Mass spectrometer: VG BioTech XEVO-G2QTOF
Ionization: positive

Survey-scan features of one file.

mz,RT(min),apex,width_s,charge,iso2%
805.333,5.37,5.4e2,1,1,-
247.133,5.37,4.4e2,2,-,-
575.167,5.38,9.1e2,1,-,-
339.220,5.38,4.7e2,1,-,-
128.952,5.38,5.6e2,1,-,-
169.979,5.39,6.7e2,2,-,-
186.956,5.39,7.2e2,2,-,-
677.283,5.39,5.0e2,1,1,-
538.218,5.39,1.1e3,3,-,-
335.062,5.39,4.2e2,1,-,-
661.285,5.40,5.4e2,1,-,-
632.284,5.40,5.2e2,1,-,-
207.062,5.41,4.0e2,1,-,-
573.267,5.41,4.4e2,1,-,-
538.223,5.41,7.1e2,1,-,-
317.050,5.41,4.1e2,2,-,-
181.122,5.41,6.2e2,2,1,-
632.278,5.41,4.0e2,2,-,-
335.064,5.41,4.7e2,4,-,-
631.286,5.42,4.6e2,1,-,-
573.260,5.42,5.8e2,1,-,-
631.277,5.42,5.6e2,3,-,-
169.977,5.43,7.4e2,3,-,-
507.185,5.43,5.2e2,1,-,-
163.112,5.43,7.4e2,3,-,-
544.209,5.44,4.2e2,3,-,-
133.101,5.44,1.1e3,3,-,-
581.165,5.44,7.4e2,1,1,14
189.092,5.44,5.0e2,2,-,-
536.188,5.44,5.1e2,1,-,-
517.172,5.44,4.1e2,1,-,-
421.182,5.44,7.2e2,1,-,-
536.178,5.44,5.4e2,4,1,-
581.152,5.45,4.6e2,0,-,-
554.202,5.45,4.4e2,1,-,-
179.104,5.45,7.3e2,1,-,-
517.161,5.45,4.5e2,1,-,-
403.174,5.45,5.4e2,3,-,-
517.175,5.45,4.5e2,2,1,-
526.210,5.46,4.0e2,1,-,-
